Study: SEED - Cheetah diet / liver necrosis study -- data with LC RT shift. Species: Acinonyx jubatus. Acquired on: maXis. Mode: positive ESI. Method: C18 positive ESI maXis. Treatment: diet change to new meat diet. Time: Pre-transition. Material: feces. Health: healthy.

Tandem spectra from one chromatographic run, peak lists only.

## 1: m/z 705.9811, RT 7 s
602.024   17
603.027   6
622.032   7
644.010   100
645.012   9
705.980   33

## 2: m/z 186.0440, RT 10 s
84.960   100
100.957   7
102.971   10
116.972   14

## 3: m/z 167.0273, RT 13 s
68.983   10
84.959   100
86.993   16
102.970   11
105.004   11
110.006   4
117.040   3
123.014   3
127.022   6
128.018   3

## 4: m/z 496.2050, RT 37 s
110.071   27
156.076   100
218.081   65
260.090   69
281.114   89
282.115   23
305.114   26
323.121   30
372.165   49
418.170   17

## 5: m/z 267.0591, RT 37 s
82.065   5
110.074   4
121.063   15
133.031   4
136.075   10
137.046   100
138.046   4
153.104   5
165.056   4
201.132   4

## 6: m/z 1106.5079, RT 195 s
204.086   9
539.283   28
540.286   7
665.285   5
709.351   7
806.403   17
807.404   7
863.424   6
1031.470   4
1106.509   100

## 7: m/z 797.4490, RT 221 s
226.118   8
228.134   20
283.139   12
354.214   12
382.207   20
471.255   100
472.256   23
473.259   7
708.400   7
797.447   17

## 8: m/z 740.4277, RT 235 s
155.081   20
214.118   27
240.170   9
268.165   20
414.233   100
415.237   24
481.275   8
527.318   7
594.359   17
740.426   14

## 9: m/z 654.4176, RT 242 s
155.081   45
171.112   6
189.123   9
240.170   17
268.165   30
302.206   7
325.185   13
438.271   5
456.281   100
457.284   26

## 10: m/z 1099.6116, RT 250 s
311.171   23
414.234   100
415.239   23
424.255   31
527.318   24
686.387   47
687.390   17
837.482   36
838.481   16
1099.612   63

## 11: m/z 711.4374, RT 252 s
155.080   32
189.123   7
240.170   14
268.164   26
302.207   7
325.188   11
414.232   7
456.281   100
457.285   29
523.321   8

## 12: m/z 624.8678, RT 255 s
129.102   3
171.148   3
175.108   6
325.185   3
475.993   3
477.989   5
540.005   12
558.015   4
622.027   100
623.030   17

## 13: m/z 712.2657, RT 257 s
409.235   1
532.208   2
534.251   3
550.214   47
551.216   16
552.215   5
553.218   1
568.224   9
569.227   3
712.266   100

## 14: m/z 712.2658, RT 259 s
173.127   8
201.123   11
409.233   4
534.243   6
550.213   61
551.215   22
552.224   7
554.245   4
568.229   9
712.264   100

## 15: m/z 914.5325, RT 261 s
173.090   15
189.087   18
230.109   8
242.148   10
343.197   9
425.275   100
426.276   17
462.270   14
472.256   8
914.530   18

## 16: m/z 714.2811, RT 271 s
411.250   1
534.221   1
536.266   2
552.231   7
553.232   2
554.229   1
573.303   1
698.316   3
699.318   1
714.282   100

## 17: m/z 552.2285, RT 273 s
148.003   6
411.247   4
478.259   2
500.247   4
516.209   3
518.247   4
534.219   13
535.227   4
536.259   4
552.229   100

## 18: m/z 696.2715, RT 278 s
148.003   1
462.266   1
516.210   2
518.255   4
520.272   1
534.219   23
535.221   6
536.224   2
576.228   1
696.271   100

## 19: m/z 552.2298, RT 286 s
432.267   1
516.202   1
534.219   3
535.219   1
537.266   1
549.321   1
549.409   1
550.210   1
552.230   100

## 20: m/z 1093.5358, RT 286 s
460.251   20
464.283   100
465.286   30
478.264   48
479.265   14
482.294   30
500.304   25
504.273   16
514.284   31
1013.579   14

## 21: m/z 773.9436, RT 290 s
319.242   6
337.253   28
338.255   7
462.267   100
463.270   31
464.269   9
480.277   26
481.280   8
498.287   13
499.291   4

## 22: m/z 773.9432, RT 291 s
319.242   6
337.252   25
338.256   8
462.267   100
463.271   32
464.267   11
480.277   26
481.280   8
498.287   12
499.291   4

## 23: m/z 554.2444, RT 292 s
148.003   1
500.216   3
501.214   1
518.226   3
519.229   1
536.235   16
537.239   5
538.230   1
551.352   1
554.245   100

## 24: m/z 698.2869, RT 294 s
518.226   3
519.231   1
524.240   1
536.236   8
537.238   3
538.245   1
578.247   1
579.248   1
698.288   100

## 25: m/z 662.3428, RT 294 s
126.022   10
208.064   6
319.242   4
337.253   19
338.256   5
462.267   100
463.271   28
464.269   9
480.277   20
481.281   6

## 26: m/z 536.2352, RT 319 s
175.108   1
479.569   1
518.228   4
519.232   2
520.236   1
520.300   1
521.248   1
533.345   12
534.352   3
536.235   100

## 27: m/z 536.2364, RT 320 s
159.116   3
182.078   3
502.227   4
503.240   3
518.228   5
519.228   4
520.235   3
533.345   25
534.345   12
536.236   100

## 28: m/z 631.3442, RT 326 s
285.130   4
478.966   4
516.208   5
532.174   6
534.220   10
538.252   4
596.296   8
631.346   100

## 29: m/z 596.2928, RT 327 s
299.141   4
516.203   5
534.216   9
535.228   2
538.249   2
576.273   5
578.279   11
579.294   3
594.277   41
596.291   100

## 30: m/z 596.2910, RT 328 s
188.070   1
337.247   1
397.313   1
560.270   1
576.273   1
577.272   1
578.283   8
579.290   3
594.278   17
596.292   100

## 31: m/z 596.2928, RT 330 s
126.054   5
165.091   4
204.086   7
355.262   4
429.262   5
445.229   9
544.346   9
578.279   11
594.278   11
596.294   100

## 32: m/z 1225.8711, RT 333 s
355.264   65
356.267   17
373.274   100
374.277   30
391.285   9
799.572   9
800.576   5
817.582   30
818.585   16
819.589   4

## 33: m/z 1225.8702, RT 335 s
355.264   59
356.267   15
373.274   100
374.278   25
375.281   4
391.285   7
799.572   7
800.575   3
817.583   21
818.586   11

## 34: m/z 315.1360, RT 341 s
120.081   7
124.075   9
138.090   9
166.086   7
180.102   100
181.104   9
204.034   29
222.044   31
224.059   6
240.053   29

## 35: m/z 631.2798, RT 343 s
212.019   19
258.024   47
329.120   49
347.128   100
365.139   69
366.143   22
453.296   24
506.201   28
508.212   32
631.280   81

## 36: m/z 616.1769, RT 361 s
313.154   19
475.989   6
477.987   9
497.266   5
540.006   17
557.167   38
558.017   10
558.168   20
614.179   5
616.179   100

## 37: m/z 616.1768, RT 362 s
393.976   14
455.996   9
477.991   12
540.009   32
557.166   37
558.013   15
558.168   20
575.240   13
614.190   12
616.177   100

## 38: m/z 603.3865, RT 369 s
151.075   22
165.091   100
166.095   11
175.075   8
191.104   6
205.124   5
293.101   6
427.358   36
428.359   17
601.373   16

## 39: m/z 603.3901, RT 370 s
151.075   29
165.091   100
166.096   9
175.075   11
177.093   5
191.108   8
219.140   7
427.357   37
428.358   9
601.376   9

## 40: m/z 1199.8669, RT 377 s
357.279   2
415.282   100
416.286   26
417.289   4
433.293   13
434.296   4
608.419   2
807.574   18
808.578   10
809.581   3

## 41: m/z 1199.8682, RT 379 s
357.279   2
413.267   5
415.283   100
416.286   25
417.289   4
433.293   13
434.296   3
807.575   17
808.578   9
809.581   2

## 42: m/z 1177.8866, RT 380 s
339.268   6
357.279   100
358.283   25
359.286   3
375.290   16
376.294   4
393.301   2
767.582   2
785.593   11
786.596   6

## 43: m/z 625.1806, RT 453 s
393.971   5
413.978   3
455.990   3
475.997   4
477.993   4
540.007   15
541.010   3
558.019   5
622.029   100
623.032   24

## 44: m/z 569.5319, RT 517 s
77.005   4
99.061   6
111.063   4
317.255   7
428.991   4
551.518   8
552.528   5
566.630   5
567.287   5
569.533   100

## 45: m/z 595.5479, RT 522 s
99.062   6
184.887   10
283.262   7
307.112   6
310.316   14
312.326   7
577.537   16
578.542   8
579.541   6
595.548   100

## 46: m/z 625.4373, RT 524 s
393.969   2
413.975   3
455.985   3
475.994   3
477.992   5
540.004   14
541.010   3
558.019   5
622.029   100
623.032   27

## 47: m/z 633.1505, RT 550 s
149.043   4
225.056   6
287.010   4
356.070   4
357.070   10
358.074   3
373.098   3
631.341   3
631.463   5
633.149   100

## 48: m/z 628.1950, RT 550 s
223.063   49
225.047   24
281.048   20
285.009   34
299.062   29
355.070   100
356.072   31
357.074   30
359.027   32
371.099   23

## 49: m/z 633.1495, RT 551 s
123.042   3
223.063   4
225.050   3
299.065   4
301.058   5
356.073   8
357.069   8
359.039   3
631.488   3
633.148   100

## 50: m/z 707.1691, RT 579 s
223.063   3
225.043   4
301.058   2
355.072   6
356.066   4
357.069   6
359.026   3
359.062   2
361.033   3
707.169   100

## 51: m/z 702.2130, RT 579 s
223.063   61
281.052   31
285.010   28
299.063   31
341.016   27
355.071   100
356.074   37
357.069   25
359.030   38
371.101   27

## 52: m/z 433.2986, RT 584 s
164.986   43
179.000   100
180.980   50
194.996   68
195.995   30
197.011   63
210.992   30
213.006   54
214.986   39
229.001   50

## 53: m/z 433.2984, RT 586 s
164.985   58
179.001   100
194.995   77
196.973   48
197.011   56
198.989   39
210.991   38
213.007   39
214.986   56
229.001   73

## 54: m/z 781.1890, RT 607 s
299.065   7
300.062   4
355.070   13
356.070   9
357.068   10
361.031   4
362.027   4
371.101   5
431.085   4
781.187   100

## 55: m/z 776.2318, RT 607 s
223.064   42
281.051   23
285.011   25
299.062   46
355.070   100
356.069   32
357.068   23
359.030   34
371.100   27
429.088   28

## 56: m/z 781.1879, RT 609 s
123.043   6
225.043   7
299.060   6
343.019   5
355.066   21
357.068   11
361.022   5
373.100   8
431.091   5
781.187   100

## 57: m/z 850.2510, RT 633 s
223.063   22
285.011   20
299.060   23
355.070   100
356.071   40
357.065   21
359.028   33
371.102   37
372.103   17
429.089   23

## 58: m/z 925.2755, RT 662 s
285.011   19
299.063   28
341.019   21
355.069   100
356.072   28
357.070   21
359.033   24
371.101   35
429.087   26
922.012   40

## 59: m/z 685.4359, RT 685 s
685.279   1
685.436   100

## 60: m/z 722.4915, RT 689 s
495.267   10
496.270   5
551.328   11
552.331   3
607.390   7
608.401   6
663.447   3
664.454   3
685.436   100
686.439   28

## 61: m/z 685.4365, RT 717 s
197.078   4
216.923   6
237.115   5
295.129   4
361.130   5
683.518   4
683.632   5
685.438   100

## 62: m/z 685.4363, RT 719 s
123.043   5
158.964   11
181.081   5
193.083   10
197.078   13
209.075   8
211.096   7
216.921   6
359.167   7
685.435   100
